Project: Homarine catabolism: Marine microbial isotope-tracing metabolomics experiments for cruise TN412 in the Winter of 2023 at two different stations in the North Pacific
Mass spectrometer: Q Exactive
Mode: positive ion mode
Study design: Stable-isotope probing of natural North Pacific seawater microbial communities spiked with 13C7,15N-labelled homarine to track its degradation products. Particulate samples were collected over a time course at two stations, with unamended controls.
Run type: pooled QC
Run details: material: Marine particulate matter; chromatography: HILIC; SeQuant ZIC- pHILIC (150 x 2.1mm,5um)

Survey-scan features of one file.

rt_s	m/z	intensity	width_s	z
2	297.082	1.8e5	6	-
2	67.055	8.7e4	5	-
2	167.107	7.0e4	6	-
2	230.085	4.7e4	6	-
2	445.120	4.3e4	4	-
3	69.071	2.8e5	5	-
3	79.055	1.8e5	5	-
3	71.086	8.4e4	6	-
3	139.075	6.9e4	5	-
3	213.077	6.4e4	9	-
3	84.081	6.4e4	7	-
3	220.051	5.0e4	6	-
3	102.100	4.1e4	4	-
3	228.232	4.0e4	42	-
3	89.024	3.8e4	4	-
3	136.120	3.6e4	4	-
3	128.980	3.6e4	3	-
3	198.113	3.5e4	4	-
5	95.061	3.1e5	5	-
5	86.061	3.0e5	9	-
5	236.072	2.8e5	7	-
5	94.066	1.6e5	32	-
5	98.061	8.3e4	8	-
5	100.025	8.0e4	4	-
5	175.054	7.5e4	6	-
5	226.053	4.6e4	13	-
5	114.055	4.2e4	8	-
6	112.051	2.8e5	3	-
6	72.045	2.6e5	3	-
6	81.045	2.6e5	6	-
6	61.040	2.4e5	16	-
6	100.040	1.6e5	4	-
6	69.045	1.4e5	4	-
6	80.050	1.1e5	49	-
6	73.040	7.9e4	5	-
6	116.071	7.9e4	6	-
6	136.971	6.9e4	8	-
7	167.154	2.9e5	4	-
7	70.066	2.4e5	18	-
7	96.081	2.4e5	8	-
7	100.051	2.4e5	4	-
7	164.921	2.0e5	5	-
7	89.072	2.0e5	4	-
7	116.107	1.8e5	8	-
7	101.108	1.5e5	4	-
7	162.907	1.4e5	4	-
7	125.108	1.4e5	5	-
7	212.212	1.4e5	4	-
7	132.102	1.1e5	7	-
7	204.913	8.6e4	10	-
7	120.972	6.7e4	15	-
7	138.969	6.6e4	9	-
7	130.086	6.4e4	15	-
7	76.076	6.1e4	7	-
7	114.128	3.7e4	9	-
7	136.076	2.9e4	8	-
8	369.135	2.7e5	4	-
8	397.166	2.0e5	3	-
8	98.097	1.8e5	96	-
8	274.936	8.8e4	19	-
8	382.130	7.5e4	6	-
9	296.918	3.1e5	17	-
9	78.956	2.7e5	14	-
9	184.920	1.7e5	13	-
9	362.093	1.6e5	10	-
9	290.884	1.6e5	13	-
9	354.099	1.4e5	39	-
9	257.153	1.4e5	17	-
9	520.355	1.4e5	14	1
9	446.847	8.9e4	17	-
9	166.975	7.4e4	21	-
9	407.150	7.0e4	7	-
9	292.876	4.7e4	14	-
9	460.269	3.8e4	11	-
9	312.892	3.7e4	15	-
9	508.847	3.5e4	13	-
9	66.035	3.4e4	33	-
10	250.892	2.7e5	17	-
10	318.900	2.6e5	19	-
10	428.276	1.7e5	49	-
10	380.900	1.3e5	17	-
10	252.928	1.2e5	14	-
10	146.926	1.1e5	11	-
10	435.182	8.8e4	10	-
10	424.864	8.1e4	16	-
10	356.856	7.4e4	11	-
10	358.234	6.7e4	15	-
10	548.865	6.7e4	19	-
10	256.059	6.6e4	8	-
10	358.919	6.3e4	15	-
10	160.901	6.2e4	10	-
10	610.865	5.3e4	12	-
10	358.893	3.7e4	11	-
10	381.384	3.1e4	11	-
10	236.922	2.9e4	15	-
11	96.089	3.2e5	8	-
11	380.875	1.7e5	17	-
11	294.952	1.6e5	95	-
11	402.883	1.4e5	19	-
11	464.883	1.1e5	16	-
11	212.033	9.8e4	53	-
11	486.865	7.3e4	18	-
11	286.213	5.5e4	26	-
11	334.874	4.6e4	19	-
11	228.910	4.3e4	8	-
11	592.829	3.9e4	14	-
11	284.206	3.5e4	5	-
11	708.511	2.9e4	14	-
12	104.071	2.3e5	10	-
12	526.884	1.0e5	16	-
12	334.944	6.4e4	40	-
12	632.847	5.7e4	16	-
12	252.025	3.8e4	31	-
13	212.936	1.8e5	13	-
13	235.921	6.4e4	13	-
13	152.047	3.2e4	8	-
14	103.087	1.7e5	4	-
14	400.916	4.0e4	45	-
15	60.082	5.9e4	11	-
15	486.839	4.6e4	14	-
15	402.016	3.1e4	6	-
16	716.830	4.1e4	18	-
16	429.279	4.0e4	21	-
16	125.090	3.0e4	6	-
16	112.421	4.6e4	9	-
16	310.061	4.4e4	15	-
16	122.060	3.8e4	28	-
16	215.077	2.9e4	13	-
17	800.811	3.7e4	9	-
17	130.065	3.5e4	8	-
17	141.051	2.9e4	15	-
18	104.071	2.4e5	4	-
18	208.939	8.3e4	18	-
18	98.985	3.0e4	7	-
19	96.081	1.1e5	43	-
19	362.023	3.8e4	31	-
19	112.050	3.4e4	12	-
20	270.038	4.5e4	52	-
20	105.045	3.6e4	14	-
21	111.067	5.0e4	16	-
21	122.097	4.7e4	26	-
21	93.045	3.0e4	8	-
23	110.072	3.0e5	4	-
23	122.071	2.6e5	5	-
23	137.082	2.4e5	5	-
23	64.017	2.3e5	27	-
23	125.082	2.2e5	5	-
23	113.071	1.9e5	4	-
23	103.087	1.9e5	4	-
23	84.056	1.8e5	4	-
23	102.067	1.8e5	4	-
23	117.066	1.7e5	7	-
23	89.072	1.7e5	4	-
23	151.098	1.6e5	5	-
23	139.098	1.5e5	6	-
23	75.056	1.5e5	216	-
23	136.087	1.3e5	5	-
23	127.087	1.3e5	4	-
23	126.066	1.3e5	5	-
23	152.082	1.1e5	7	-
23	166.098	1.0e5	6	-
23	138.066	1.0e5	5	-
23	126.103	1.0e5	8	-
23	114.066	9.2e4	5	-
23	142.098	8.5e4	5	-
23	195.088	5.9e4	20	-
23	96.056	5.8e4	7	-
23	69.045	4.2e4	46	-
25	88.113	9.1e4	54	-
25	108.081	7.3e4	33	-
25	60.082	6.6e4	18	-
25	73.085	2.9e4	22	-
26	104.071	2.8e5	10	-
28	89.108	7.8e4	69	-
28	105.045	4.5e4	16	-
28	310.061	3.2e4	32	-
28	226.937	3.4e4	43	-
28	384.359	3.0e4	16	-
28	239.149	2.9e4	12	-
29	95.025	1.0e5	75	-
29	136.087	6.4e4	3	-
29	112.421	5.2e4	13	-
29	128.082	3.9e4	5	-
29	136.076	3.4e4	8	-
29	355.934	2.9e4	17	-
32	152.047	3.1e4	13	-
34	167.154	3.4e4	5	-
35	112.087	1.6e5	11	3
37	113.110	1.9e5	42	-
37	102.128	9.6e4	20	-
38	118.123	2.9e4	29	-
40	102.092	2.3e5	22	-
41	81.045	1.3e5	168	-
41	112.175	6.0e4	8	-
41	105.045	3.7e4	5	-
42	112.051	6.4e4	7	-
43	279.159	3.0e4	13	-
43	98.061	2.9e4	14	-
43	88.051	2.9e4	39	-
44	239.149	3.0e4	29	-
46	82.053	3.2e4	17	-
46	142.939	3.1e4	11	-
48	112.087	1.6e5	28	3
48	128.082	4.1e4	41	-
49	226.180	3.0e4	19	-
51	91.051	4.8e4	102	-
51	114.066	3.9e4	14	-
51	492.324	3.4e4	26	-
53	105.045	4.1e4	13	-
53	126.066	3.4e4	17	-
54	112.421	4.6e4	6	-
59	315.301	3.4e4	44	-
59	112.050	3.1e4	10	-
60	243.207	3.0e4	9	-
62	217.089	3.3e4	40	-
62	112.051	3.2e4	17	-
62	365.207	3.1e4	22	-
62	125.090	3.0e4	29	-
63	230.140	3.2e4	57	-
63	526.884	2.9e4	15	-
63	313.996	5.2e4	61	-
63	338.056	5.0e4	59	-
63	112.025	3.3e4	109	-
64	110.097	8.8e4	132	-
65	94.046	1.2e5	82	-
66	329.280	4.3e4	50	-
67	140.107	5.4e4	18	-
68	61.040	1.6e5	60	-
70	70.066	1.1e5	19	-
70	84.064	4.3e4	12	-
71	130.086	3.1e4	53	-
72	96.081	8.7e4	58	-
72	93.045	3.2e4	52	-
73	663.454	3.2e4	7	-
74	554.177	5.1e4	5	-
74	708.512	4.6e4	7	-
74	628.194	4.1e4	6	-
75	680.481	5.4e4	10	-
75	112.421	4.8e4	4	-
75	115.095	2.8e4	18	-
75	223.064	3.3e4	17	-
75	446.847	2.9e4	17	-
76	60.065	3.9e4	29	-
78	570.302	4.8e4	17	-
79	522.294	5.7e4	13	-
79	112.051	5.2e4	9	-
79	294.206	4.9e4	17	-
79	112.421	4.5e4	5	-
79	340.348	3.3e4	28	-
80	293.191	1.5e5	17	-
80	415.212	1.4e5	19	1
80	442.338	1.1e5	11	1
80	485.359	7.6e4	15	-
80	199.181	2.9e4	36	-
81	684.344	4.0e4	18	-
81	446.237	3.9e4	27	-
82	450.234	3.5e4	28	-
82	362.023	3.5e4	62	-
82	87.092	3.1e4	5	-
82	384.359	2.9e4	54	-
83	464.252	7.0e4	13	-
83	244.186	5.4e4	17	-
83	335.978	3.7e4	91	-
83	473.265	3.4e4	19	-
83	355.934	3.4e4	10	-
84	392.192	2.1e5	22	1
84	293.693	5.5e4	13	-
84	461.273	4.8e4	17	-
84	111.067	3.8e4	79	-
84	280.191	3.4e4	13	-
85	416.228	8.4e4	11	-
85	325.126	4.9e4	18	-
85	82.538	4.2e4	8	-
85	258.243	3.2e4	16	-
85	540.301	3.2e4	6	-
85	265.196	2.8e4	17	-
86	384.296	1.5e5	16	1
86	105.070	1.1e5	34	-
86	150.027	2.9e4	35	-
86	120.972	2.9e4	18	-
86	271.227	3.5e4	11	-
87	433.242	2.1e5	18	1
87	405.211	1.6e5	21	-
87	445.234	1.3e5	22	-
87	326.254	1.1e5	13	-
87	406.211	9.4e4	11	-
87	364.197	7.6e4	23	-
87	408.223	6.0e4	23	-
87	177.055	5.7e4	26	-
87	169.086	5.4e4	9	-
87	354.285	5.3e4	9	-
87	324.202	4.3e4	21	-
87	316.285	3.8e4	24	-
87	389.186	3.4e4	16	-
88	309.227	2.7e5	14	1
88	586.307	8.9e4	18	-
88	367.269	5.7e4	13	-
88	112.421	4.2e4	17	-
88	303.144	4.1e4	18	-
88	331.209	4.0e4	8	-
88	409.162	3.2e4	7	-
89	348.202	8.0e4	16	-
89	251.201	5.3e4	19	-
89	295.190	4.2e4	14	-
89	91.042	3.5e4	77	-
89	273.185	3.5e4	9	-
91	324.238	7.7e4	19	-
91	315.196	4.5e4	20	-
91	330.264	4.1e4	18	-
91	217.089	3.2e4	53	-
91	315.159	3.2e4	7	-
91	277.180	3.1e4	15	-
91	299.164	3.0e4	13	-
91	311.185	2.9e4	10	-
92	95.025	1.0e5	15	-
92	112.175	6.3e4	20	-
92	239.128	5.7e4	14	-
92	101.060	5.3e4	14	-
92	221.672	4.7e4	16	-
92	112.050	3.5e4	16	-
92	249.170	3.5e4	9	-
92	318.301	3.4e4	31	-
92	236.113	3.4e4	15	-
92	267.196	3.4e4	15	-
92	327.142	3.3e4	10	-
92	344.243	2.9e4	17	-
92	323.188	2.8e4	8	-
93	158.154	1.5e5	13	-
93	364.213	3.6e4	14	-
93	317.175	3.4e4	15	-
93	249.185	3.3e4	26	-
93	331.191	3.3e4	29	-
93	288.290	2.9e4	41	-
94	139.112	8.4e4	12	-
94	200.201	5.5e4	20	-
94	191.164	4.7e4	14	-
94	340.248	3.2e4	16	-
94	221.117	3.1e4	22	-
94	211.149	3.0e4	13	-
95	287.149	3.1e5	13	1
95	251.185	1.6e5	12	-
95	229.107	9.7e4	13	-
95	70.066	8.6e4	143	-
95	183.117	7.3e4	12	-
95	163.075	5.5e4	12	-
95	199.169	4.8e4	13	-
95	310.186	4.6e4	10	-
95	192.138	4.2e4	11	-
95	352.197	4.1e4	19	-
95	305.159	3.8e4	11	-
95	354.212	3.6e4	11	-
95	335.222	3.1e4	20	-
96	322.186	2.0e5	9	-
96	173.081	1.7e5	11	-
96	211.097	7.2e4	10	-
96	207.159	5.8e4	9	-
96	346.223	5.5e4	17	-
96	262.165	4.0e4	15	-
96	159.081	3.6e4	12	-
96	538.286	3.5e4	9	-
96	302.269	3.3e4	30	-
96	207.138	3.2e4	10	-
96	223.169	3.1e4	12	-
97	350.217	2.6e5	12	1
97	460.272	1.8e5	31	-
97	294.191	1.8e5	9	-
97	323.170	1.8e5	9	1
97	410.202	1.6e5	10	-
97	221.170	1.3e5	29	-
97	234.134	1.2e5	10	-
97	497.279	7.6e4	13	-
97	271.115	7.2e4	10	-
97	269.211	6.1e4	9	-
97	131.086	5.6e4	31	-
97	155.070	5.4e4	11	-
97	171.102	4.5e4	9	-
97	141.070	3.9e4	11	-
97	302.233	3.8e4	11	-
97	197.154	3.6e4	21	-
97	290.160	3.5e4	21	-
97	137.096	3.4e4	9	-
97	512.270	3.4e4	11	-
97	380.280	3.3e4	14	-
97	241.004	3.1e4	42	-
97	214.180	3.1e4	14	-
97	344.207	3.0e4	12	-
97	253.180	2.9e4	11	-
98	473.198	2.0e5	129	1
98	107.071	1.9e5	9	-
98	370.207	1.2e5	12	-
98	228.196	9.8e4	32	-
98	255.159	7.9e4	8	-
98	191.128	5.1e4	19	-
98	304.285	5.1e4	25	-
98	111.044	5.0e4	15	-
98	227.128	4.2e4	6	-
98	155.047	4.1e4	5	-
98	433.207	3.8e4	12	-
98	225.149	3.4e4	26	-
98	303.159	3.3e4	18	-
